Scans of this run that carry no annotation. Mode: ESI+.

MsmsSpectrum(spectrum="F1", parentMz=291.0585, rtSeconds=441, ms2=[(60.056,2),(70.066,100),(72.082,7),(88.042,30),(112.089,7),(113.073,8),(115.091,10),(116.074,57),(131.049,5),(133.102,8),(134.050,9),(158.095,8),(159.084,18),(176.072,23),(228.106,5),(246.116,20),(273.126,3)])

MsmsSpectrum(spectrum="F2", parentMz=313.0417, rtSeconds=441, ms2=[(51.901,15),(60.061,15),(70.066,100),(79.042,15),(88.041,29),(91.057,15),(98.006,15),(100.056,15),(110.073,29),(115.088,15),(116.076,74),(120.015,15),(120.969,29),(121.938,15),(125.077,15),(134.045,29),(159.084,29),(180.084,29),(215.062,29),(246.118,59),(291.147,29),(295.120,29)])

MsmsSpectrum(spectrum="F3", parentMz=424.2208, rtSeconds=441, ms2=[(133.090,6),(134.040,12),(145.059,6),(150.857,6),(158.100,6),(158.956,6),(168.147,6),(171.094,6),(173.100,6),(175.126,12),(179.796,6),(185.134,6),(189.084,6),(194.089,6),(198.949,12),(204.922,12),(269.125,12),(286.164,29),(287.204,12),(304.167,100),(388.193,29),(424.219,17)])

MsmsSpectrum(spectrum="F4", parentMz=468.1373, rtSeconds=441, ms2=[(62.957,7),(70.029,14),(97.034,14),(100.116,7),(112.042,7),(130.052,7),(136.066,100),(137.850,7),(152.059,27),(171.083,34),(173.784,7),(177.044,7),(177.995,7),(198.181,7),(207.976,7),(210.874,7),(217.208,14),(219.016,7),(245.066,14),(348.087,20),(370.076,14),(408.025,14)])

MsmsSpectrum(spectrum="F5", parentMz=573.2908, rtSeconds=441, ms2=[(77.056,50),(102.873,50),(118.083,50),(120.914,50),(136.059,50),(138.060,50),(141.168,50),(148.132,50),(152.066,50),(157.077,50),(170.976,50),(203.166,50),(209.971,50),(210.209,50),(243.050,50),(250.145,50),(272.147,50),(273.119,100),(277.803,50),(291.133,50),(329.202,50),(348.082,50)])

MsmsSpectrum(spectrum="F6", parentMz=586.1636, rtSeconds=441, ms2=[(136.066,25),(152.061,100),(171.219,25),(198.038,25),(223.091,50),(229.090,25),(230.137,25),(237.025,25),(247.021,25),(304.030,25),(308.091,25),(309.064,25),(310.068,25),(313.087,25),(326.042,25),(329.176,25),(336.958,25),(344.092,25),(364.064,75),(456.128,50),(457.122,50),(573.300,50)])

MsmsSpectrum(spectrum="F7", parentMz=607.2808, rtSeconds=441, ms2=[(149.966,100),(184.041,50),(186.091,50),(187.934,50),(189.072,50),(212.885,50),(230.120,100),(231.094,50),(256.991,50),(272.319,50),(276.131,100),(296.077,50),(314.142,50),(317.151,50),(320.076,50),(328.081,50),(346.021,50),(349.412,50),(360.159,100),(460.240,100),(545.077,100),(586.366,100)])

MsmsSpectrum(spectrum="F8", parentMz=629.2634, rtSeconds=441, ms2=[(56.926,14),(70.067,14),(100.038,14),(114.024,14),(137.153,14),(180.898,14),(181.920,29),(192.111,14),(196.103,14),(197.805,14),(206.919,14),(217.225,14),(231.927,14),(247.961,14),(286.933,14),(294.729,14),(302.859,14),(315.194,14),(335.141,14),(346.032,14),(417.114,29),(629.263,100)])

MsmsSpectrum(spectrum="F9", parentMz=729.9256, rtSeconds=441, ms2=[(69.003,33),(73.896,33),(86.076,33),(135.017,33),(160.837,33),(177.954,33),(208.956,33),(231.185,33),(241.060,33),(307.100,33),(315.217,33),(330.135,33),(331.165,33),(354.707,33),(366.702,67),(390.908,33),(398.854,33),(399.921,33),(409.204,33),(472.303,67),(629.359,100),(698.496,67)])

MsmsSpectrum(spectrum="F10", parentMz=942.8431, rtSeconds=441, ms2=[(168.917,33),(177.174,33),(193.921,33),(198.088,33),(213.884,33),(216.114,33),(245.066,33),(322.176,33),(329.888,33),(339.102,33),(342.137,33),(344.731,33),(348.695,33),(349.189,33),(361.053,33),(364.080,33),(366.191,33),(386.177,33),(431.655,33),(548.310,67),(729.855,67),(942.849,100)])

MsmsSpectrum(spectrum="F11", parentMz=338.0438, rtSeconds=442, ms2=[(59.028,20),(60.050,20),(68.050,60),(97.033,40),(98.032,20),(99.035,20),(101.063,20),(108.049,20),(116.074,20),(123.059,100),(124.019,20),(126.044,20),(126.997,60),(131.995,20),(132.097,20),(136.066,20),(138.065,40),(145.006,20),(154.091,20),(182.094,40),(204.042,100),(222.048,40)])

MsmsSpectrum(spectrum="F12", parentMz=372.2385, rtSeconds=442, ms2=[(46.066,33),(54.037,33),(57.029,33),(70.068,33),(74.063,67),(84.086,67),(86.051,33),(97.044,33),(101.061,33),(110.064,33),(122.092,33),(123.058,67),(129.114,100),(130.052,33),(136.067,100),(141.080,33),(147.075,67),(153.050,33),(163.049,33),(244.136,100),(255.888,67),(275.181,67)])

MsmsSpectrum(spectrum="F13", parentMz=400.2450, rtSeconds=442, ms2=[(56.049,10),(69.035,10),(70.064,14),(74.062,10),(97.030,35),(98.035,19),(102.058,61),(103.061,37),(112.091,7),(127.092,10),(136.064,73),(137.069,21),(145.036,7),(146.037,7),(163.043,7),(244.136,10),(250.107,43),(251.104,100),(265.108,10),(299.119,10),(329.206,28),(400.241,57)])

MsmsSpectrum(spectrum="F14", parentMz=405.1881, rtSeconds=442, ms2=[(70.064,20),(84.046,40),(85.077,20),(97.029,40),(98.079,20),(102.059,20),(113.067,20),(115.092,20),(116.085,20),(117.854,20),(123.061,20),(124.133,20),(136.062,40),(158.100,40),(175.128,80),(184.074,40),(250.116,40),(251.100,60),(273.142,40),(290.162,100),(400.244,80),(405.193,80)])

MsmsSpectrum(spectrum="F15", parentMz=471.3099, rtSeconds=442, ms2=[(70.066,11),(72.081,100),(84.080,8),(123.053,6),(126.060,3),(131.060,3),(132.043,3),(136.064,6),(147.078,3),(148.061,3),(170.803,3),(174.214,3),(176.074,3),(183.104,3),(225.100,11),(230.118,6),(238.074,6),(273.126,8),(291.125,8),(325.241,6),(372.236,6),(374.180,6)])

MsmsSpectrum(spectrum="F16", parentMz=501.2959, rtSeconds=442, ms2=[(70.068,33),(72.081,16),(110.132,16),(120.098,33),(127.168,16),(129.105,16),(140.090,16),(155.077,16),(172.149,16),(193.101,16),(203.240,16),(204.227,16),(206.200,16),(209.816,16),(217.105,16),(218.162,16),(226.106,16),(246.039,16),(250.890,16),(346.068,33),(471.301,33),(501.295,100)])

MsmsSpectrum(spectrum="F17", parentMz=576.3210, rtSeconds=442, ms2=[(139.960,33),(152.028,33),(153.147,33),(161.083,33),(161.999,33),(166.941,33),(172.042,33),(172.846,33),(178.975,33),(195.055,33),(198.967,33),(199.822,33),(241.134,67),(242.969,67),(276.303,67),(286.028,67),(346.057,67),(371.819,67),(373.224,100),(461.257,67),(501.285,67),(574.548,67)])

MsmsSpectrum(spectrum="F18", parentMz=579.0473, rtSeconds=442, ms2=[(52.074,20),(72.077,20),(78.925,20),(79.879,20),(87.864,20),(97.029,40),(108.089,20),(167.193,20),(191.966,20),(204.094,20),(210.219,40),(226.096,20),(238.050,40),(241.001,20),(262.294,20),(287.895,20),(298.152,20),(304.939,20),(317.827,20),(319.990,20),(329.211,20),(576.322,100)])

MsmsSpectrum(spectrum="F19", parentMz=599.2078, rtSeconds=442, ms2=[(58.037,25),(61.023,25),(62.051,25),(85.892,25),(151.844,50),(153.170,25),(156.150,25),(177.042,25),(196.083,25),(200.775,25),(212.182,25),(214.067,50),(259.101,75),(295.110,75),(323.105,100),(340.135,50),(341.108,50),(452.142,75),(456.761,50),(553.214,50),(562.885,50),(581.183,50)])

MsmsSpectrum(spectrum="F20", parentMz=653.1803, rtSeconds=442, ms2=[(76.035,4),(84.046,4),(89.046,4),(115.970,4),(130.061,4),(149.957,4),(150.998,4),(171.083,46),(176.782,4),(198.007,4),(218.956,4),(233.087,4),(243.063,9),(247.910,4),(323.115,9),(324.215,4),(326.832,4),(333.953,4),(347.114,9),(415.215,9),(421.104,22),(591.170,100)])

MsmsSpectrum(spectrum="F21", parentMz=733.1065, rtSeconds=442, ms2=[(112.049,20),(113.021,20),(136.049,20),(157.814,20),(160.918,20),(174.001,20),(198.003,20),(227.160,20),(227.823,20),(277.953,20),(293.076,20),(294.738,20),(296.035,20),(313.089,20),(344.029,20),(386.061,80),(410.048,40),(491.070,40),(508.013,40),(591.194,60),(604.046,100),(622.060,40)])

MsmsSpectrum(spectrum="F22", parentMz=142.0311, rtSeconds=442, ms2=[(40.989,3),(42.039,3),(44.051,100),(44.932,2),(46.917,2),(48.063,2),(52.012,2),(53.059,2),(60.047,2),(62.045,2),(62.984,2),(63.939,2),(65.932,2),(66.089,2),(67.037,2),(69.048,3),(73.002,2),(74.907,2),(77.041,2),(80.053,2),(81.879,2),(126.131,3)])

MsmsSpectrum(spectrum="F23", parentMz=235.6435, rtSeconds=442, ms2=[(42.038,4),(70.067,32),(72.083,100),(82.066,8),(84.082,47),(98.062,10),(123.062,4),(129.104,32),(130.059,4),(153.863,4)])

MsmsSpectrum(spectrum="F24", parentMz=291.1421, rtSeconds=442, ms2=[(70.067,100),(72.081,4),(88.042,20),(112.089,5),(113.072,7),(114.057,4),(115.089,14),(116.074,56),(131.047,5),(133.100,7),(134.048,12),(158.096,8),(159.080,17),(176.072,22),(228.110,4),(246.118,14),(291.144,7)])

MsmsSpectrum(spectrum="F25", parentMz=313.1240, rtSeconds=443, ms2=[(70.067,100),(72.082,9),(88.042,13),(112.092,9),(113.076,9),(115.089,13),(116.076,59),(120.971,9),(133.103,9),(134.053,9),(158.100,13),(159.087,18),(176.074,29),(210.092,9),(228.105,18),(234.087,9),(246.118,18),(250.100,9),(273.124,9),(278.072,9),(291.149,13),(295.107,13)])

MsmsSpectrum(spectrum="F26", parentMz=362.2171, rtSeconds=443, ms2=[(46.064,9),(54.061,18),(60.081,9),(84.084,28),(86.108,9),(91.036,9),(108.024,9),(113.115,9),(116.077,9),(126.058,9),(129.108,18),(131.092,9),(132.909,9),(147.080,37),(150.083,100),(152.036,9),(167.051,9),(167.200,9),(170.082,9),(239.161,18),(278.081,18),(296.088,18)])

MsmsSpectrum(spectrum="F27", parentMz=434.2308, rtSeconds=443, ms2=[(67.038,25),(70.070,25),(84.047,25),(89.037,25),(97.064,25),(112.084,25),(129.109,25),(150.084,25),(155.066,25),(156.044,25),(158.029,25),(173.064,25),(175.180,25),(182.134,25),(212.040,25),(214.090,25),(218.124,25),(234.158,50),(236.150,25),(254.166,100),(279.069,25),(416.221,50)])

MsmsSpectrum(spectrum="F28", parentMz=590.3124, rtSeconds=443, ms2=[(70.064,20),(84.079,20),(119.870,20),(163.924,20),(171.112,20),(213.134,20),(237.144,20),(262.995,20),(299.895,20),(359.319,20),(361.435,20),(361.779,20),(362.055,20),(404.828,20),(408.143,20),(431.739,20),(443.090,40),(444.058,20),(452.410,20),(461.090,80),(572.145,60),(590.319,100)])

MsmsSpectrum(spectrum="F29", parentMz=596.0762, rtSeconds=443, ms2=[(97.033,100),(106.018,7),(233.078,7),(257.969,7),(274.980,7),(290.354,7),(292.984,7),(308.051,7),(324.209,7),(337.207,7),(402.995,7),(405.026,26),(409.081,7),(415.003,7),(433.836,7),(461.084,7),(467.100,7),(479.282,7),(501.697,7),(519.963,7),(530.958,7),(534.150,7)])

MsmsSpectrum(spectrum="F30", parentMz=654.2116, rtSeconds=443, ms2=[(43.933,17),(61.024,17),(72.090,17),(81.031,17),(111.973,17),(124.878,17),(143.167,17),(171.081,34),(172.088,17),(175.046,17),(177.034,17),(178.225,17),(189.960,17),(212.919,17),(229.134,17),(240.014,17),(243.010,17),(291.147,51),(591.173,34),(592.185,100),(596.316,34),(636.234,34)])

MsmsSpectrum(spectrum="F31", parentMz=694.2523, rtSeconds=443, ms2=[(70.068,100),(72.002,33),(86.096,33),(125.069,33),(136.065,67),(165.791,67),(177.036,33),(180.093,67),(256.941,33),(287.004,33),(288.071,33),(308.106,33),(321.238,33),(329.140,33),(348.084,67),(388.084,33),(524.080,67),(528.077,67),(542.081,67),(565.154,67),(592.188,100),(619.175,67)])

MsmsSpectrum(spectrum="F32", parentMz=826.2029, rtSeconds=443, ms2=[(101.051,33),(127.984,33),(145.918,33),(164.109,33),(210.910,33),(233.918,33),(292.347,33),(309.916,33),(383.951,33),(420.250,33),(427.088,33),(443.173,33),(463.021,33),(478.495,67),(481.565,33),(505.570,33),(508.136,33),(528.112,33),(537.595,33),(686.134,100),(694.201,67),(704.175,100)])

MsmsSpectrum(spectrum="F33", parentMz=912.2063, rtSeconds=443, ms2=[(64.007,50),(74.069,50),(94.989,50),(136.042,50),(212.968,50),(236.766,50),(277.140,100),(307.990,50),(316.170,50),(339.687,50),(363.246,50),(374.218,50),(400.969,50),(401.448,50),(405.151,50),(433.227,50),(453.233,50),(459.537,50),(469.670,50),(804.711,100),(826.354,100),(826.471,100)])

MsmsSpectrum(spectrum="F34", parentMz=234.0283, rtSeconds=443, ms2=[(41.041,3),(56.052,5),(57.038,3),(58.066,8),(78.037,3),(80.051,13),(83.037,4),(84.047,15),(96.048,3),(101.062,3),(106.028,4),(111.047,8),(123.058,100),(151.868,3),(155.075,7),(173.087,5),(179.871,3),(188.096,3),(217.109,4)])

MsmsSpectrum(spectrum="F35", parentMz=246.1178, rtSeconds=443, ms2=[(43.054,21),(44.050,21),(56.049,21),(59.051,10),(61.011,10),(68.050,10),(70.068,100),(71.069,21),(80.034,10),(80.940,10),(84.083,69),(85.030,10),(88.044,21),(89.880,10),(99.052,10),(102.090,10),(112.055,10),(116.038,21),(123.056,52),(130.090,31),(134.050,21),(189.161,21)])

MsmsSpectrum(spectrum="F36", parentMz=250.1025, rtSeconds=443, ms2=[(43.018,17),(44.040,17),(67.021,17),(70.068,33),(71.050,17),(72.083,84),(74.023,17),(76.026,17),(84.048,33),(85.026,17),(95.091,33),(97.034,67),(101.061,33),(105.081,17),(109.071,17),(111.093,17),(112.025,17),(115.044,17),(125.052,17),(136.066,100),(205.063,50),(250.105,33)])

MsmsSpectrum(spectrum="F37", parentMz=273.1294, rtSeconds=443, ms2=[(43.006,25),(70.068,100),(71.069,25),(72.083,25),(81.060,25),(83.049,25),(84.048,25),(94.082,25),(96.047,50),(97.031,75),(98.990,25),(101.063,25),(102.058,25),(112.091,25),(115.968,25),(121.043,50),(129.065,25),(133.059,25),(139.042,50),(152.847,25),(154.053,25),(158.065,50)])

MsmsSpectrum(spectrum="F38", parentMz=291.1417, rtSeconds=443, ms2=[(70.067,100),(72.081,3),(88.041,24),(98.038,2),(112.089,5),(113.075,7),(115.088,15),(116.073,63),(131.047,7),(133.102,8),(134.048,9),(158.096,8),(159.082,15),(176.069,19),(228.101,5),(246.116,14),(291.142,6)])

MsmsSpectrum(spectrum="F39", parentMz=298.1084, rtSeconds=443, ms2=[(61.011,15),(70.067,68),(72.082,15),(75.028,10),(88.040,15),(113.073,10),(115.089,31),(116.073,100),(133.098,10),(134.055,10),(136.066,63),(136.936,15),(158.061,15),(159.079,26),(161.967,10),(166.103,10),(175.128,10),(176.074,26),(193.117,15),(228.104,10),(246.120,15),(291.142,21)])

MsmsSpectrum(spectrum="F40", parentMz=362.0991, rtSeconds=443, ms2=[(41.964,3),(86.088,3),(104.104,3),(116.052,3),(123.049,3),(125.003,3),(129.106,10),(131.115,3),(136.062,3),(141.187,7),(147.085,10),(148.066,3),(150.083,100),(166.045,3),(175.110,3),(195.081,7),(222.134,7),(239.159,7),(266.102,7),(285.017,7),(296.093,7),(332.914,7)])

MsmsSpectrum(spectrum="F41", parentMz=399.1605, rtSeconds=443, ms2=[(56.049,5),(74.061,4),(97.030,34),(102.058,30),(136.066,69),(145.033,5),(163.047,2),(250.101,100),(298.104,8)])

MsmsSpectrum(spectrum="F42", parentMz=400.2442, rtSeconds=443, ms2=[(56.049,4),(61.010,4),(70.068,6),(74.061,6),(97.031,59),(98.035,19),(102.056,23),(103.061,8),(127.089,10),(136.067,67),(137.072,25),(155.091,6),(250.105,68),(251.108,100),(266.175,6),(294.164,10),(298.109,10),(299.117,8),(326.194,6),(329.204,12),(383.211,6),(400.249,44)])

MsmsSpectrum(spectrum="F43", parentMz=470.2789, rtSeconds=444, ms2=[(84.081,100),(102.059,22),(127.088,11),(130.055,22),(136.067,33),(173.098,22),(208.059,33),(226.079,43),(238.085,43),(243.052,22),(245.068,22),(247.100,22),(250.107,22),(251.111,43),(256.088,43),(274.093,22),(294.167,22),(386.127,33),(400.255,33),(416.124,22),(434.143,22),(470.277,72)])

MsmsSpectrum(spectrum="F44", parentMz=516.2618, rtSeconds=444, ms2=[(101.073,7),(136.067,14),(149.142,7),(168.107,7),(170.042,7),(173.192,7),(175.123,7),(181.206,7),(206.061,7),(208.056,7),(214.273,7),(225.017,7),(234.107,7),(238.078,7),(239.851,7),(255.153,7),(265.298,7),(280.887,7),(281.938,7),(401.229,62),(469.527,14),(516.256,100)])

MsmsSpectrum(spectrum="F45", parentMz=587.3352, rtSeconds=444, ms2=[(55.962,33),(70.067,33),(88.976,33),(91.080,33),(94.059,33),(110.070,33),(114.113,33),(140.140,33),(148.840,33),(194.767,33),(233.157,33),(239.122,100),(246.295,33),(254.738,33),(260.719,33),(275.995,33),(283.146,33),(438.191,67),(458.093,67),(472.174,67),(516.269,67),(569.329,67)])

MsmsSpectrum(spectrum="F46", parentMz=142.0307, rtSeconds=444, ms2=[(44.052,100),(96.059,4)])

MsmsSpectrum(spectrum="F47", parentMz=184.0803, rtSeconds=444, ms2=[(45.034,13),(56.049,5),(60.081,17),(71.076,25),(80.974,2),(86.099,84),(98.986,50),(104.111,6),(125.003,100),(166.070,3),(184.083,3)])

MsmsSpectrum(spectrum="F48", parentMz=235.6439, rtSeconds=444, ms2=[(44.051,4),(56.048,3),(70.067,31),(71.071,4),(72.083,100),(84.084,44),(86.099,23),(98.063,4),(98.987,7),(104.108,3),(124.061,3),(125.007,20),(129.106,24),(130.055,4),(136.934,3),(153.863,3)])

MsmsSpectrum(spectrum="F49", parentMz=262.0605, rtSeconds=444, ms2=[(56.054,3),(60.082,11),(71.077,6),(72.080,3),(84.082,4),(86.099,43),(158.958,7),(161.963,3),(166.961,8),(184.971,100),(202.985,7),(244.050,4),(262.060,5)])

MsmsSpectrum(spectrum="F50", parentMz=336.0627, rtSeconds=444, ms2=[(69.939,25),(71.071,12),(72.078,12),(75.080,12),(78.037,12),(80.049,12),(84.046,61),(86.096,37),(88.044,25),(97.030,100),(98.038,25),(104.105,25),(116.036,25),(123.061,76),(124.045,85),(126.057,72),(136.931,25),(138.060,25),(176.969,25),(184.975,37),(231.096,25),(244.046,25)])

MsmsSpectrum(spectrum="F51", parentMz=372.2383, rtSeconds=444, ms2=[(51.080,20),(56.050,20),(60.045,20),(69.040,20),(70.067,60),(72.086,20),(74.065,40),(84.078,40),(88.042,20),(101.061,20),(102.055,20),(110.072,60),(111.047,20),(113.048,20),(123.059,60),(124.066,40),(129.106,100),(163.042,40),(209.142,40),(226.168,40),(244.138,60),(250.096,40)])

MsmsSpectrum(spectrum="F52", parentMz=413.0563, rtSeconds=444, ms2=[(44.960,11),(70.066,11),(72.081,32),(74.063,21),(80.049,11),(97.029,100),(101.904,11),(103.024,11),(123.061,43),(136.066,21),(138.083,11),(170.064,21),(217.100,11),(221.122,11),(234.098,11),(244.055,11),(247.058,11),(256.236,11),(298.041,11),(350.414,11),(354.167,11),(372.166,11)])

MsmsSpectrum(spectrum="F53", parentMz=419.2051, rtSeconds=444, ms2=[(57.070,25),(71.090,25),(84.077,12),(102.058,12),(112.049,25),(112.922,12),(115.092,25),(116.065,12),(123.066,12),(126.062,12),(158.098,25),(175.123,86),(217.090,25),(245.079,25),(287.142,25),(290.143,25),(304.174,62),(340.166,25),(384.160,25),(401.212,25),(402.197,25),(419.211,100)])

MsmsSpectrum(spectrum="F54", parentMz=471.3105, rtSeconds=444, ms2=[(70.068,9),(72.082,100),(84.079,6),(85.090,3),(130.060,6),(131.054,3),(136.059,6),(138.060,3),(147.080,9),(149.077,3),(151.128,3),(165.063,3),(193.096,3),(204.100,6),(208.077,6),(225.095,12),(273.112,6),(330.084,6),(372.255,9),(374.178,6),(419.194,6),(471.304,46)])

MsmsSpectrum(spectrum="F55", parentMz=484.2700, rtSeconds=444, ms2=[(72.084,16),(101.061,24),(129.105,8),(130.039,8),(147.078,8),(157.112,16),(177.006,8),(184.074,16),(185.074,8),(200.154,8),(213.128,16),(227.116,16),(237.194,8),(240.106,8),(255.124,16),(261.825,8),(268.137,8),(272.140,100),(278.928,8),(386.028,16),(471.311,16),(484.265,86)])

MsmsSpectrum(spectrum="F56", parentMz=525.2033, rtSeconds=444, ms2=[(70.029,13),(120.044,100),(121.975,13),(136.067,13),(148.041,13),(157.874,13),(168.070,13),(196.012,13),(197.872,13),(212.149,13),(213.067,13),(214.079,53),(227.031,13),(241.091,26),(259.108,13),(272.159,13),(290.970,13),(322.931,26),(325.114,26),(343.130,26),(388.151,40),(484.268,40)])

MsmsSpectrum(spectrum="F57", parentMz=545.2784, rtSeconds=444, ms2=[(44.009,17),(55.959,17),(73.028,17),(82.916,17),(136.069,34),(152.057,34),(186.133,17),(204.142,17),(252.263,17),(283.193,17),(301.206,100),(305.860,17),(325.798,17),(342.134,17),(348.997,17),(352.168,17),(363.227,17),(387.293,17),(388.146,17),(444.085,17),(484.459,34),(527.264,34)])

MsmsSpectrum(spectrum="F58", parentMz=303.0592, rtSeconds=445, ms2=[(69.033,50),(79.996,50),(81.038,50),(84.053,50),(98.983,100),(109.027,50),(123.049,50),(125.002,50),(127.062,100),(138.061,50),(185.983,43),(188.109,43),(189.918,43),(190.177,43),(191.165,43),(195.985,43),(196.130,43),(198.931,43),(222.053,50),(227.054,50),(241.165,50),(280.280,50)])

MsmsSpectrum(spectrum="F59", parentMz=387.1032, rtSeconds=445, ms2=[(70.067,67),(120.973,33),(122.078,100),(126.039,67),(132.980,33),(136.067,33),(143.039,33),(155.082,33),(164.093,100),(169.096,33),(171.942,33),(174.046,67),(175.052,33),(208.095,33),(224.017,33),(259.830,33),(272.163,33),(307.076,33),(329.081,33),(334.033,33),(344.804,33),(365.236,33)])

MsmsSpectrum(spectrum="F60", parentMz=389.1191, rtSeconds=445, ms2=[(45.034,4),(70.066,4),(84.083,7),(112.053,4),(122.076,72),(123.080,4),(127.048,4),(129.060,7),(130.061,4),(147.069,4),(152.057,100),(162.017,4),(168.047,4),(170.071,11),(175.044,4),(183.885,4),(187.139,4),(233.130,4),(234.126,4),(250.036,11),(268.052,27),(272.061,4)])

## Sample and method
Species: Homo sapiens
Acquired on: ABI Sciex 6600 TripleTOF
Sample: genotype: wild type; material: breast cancer cells; strain: MCF-7; chromatography: Reversed phase; ACQUITY UPLC BEH Amide (100 x 2.1mm,1.7um)
Data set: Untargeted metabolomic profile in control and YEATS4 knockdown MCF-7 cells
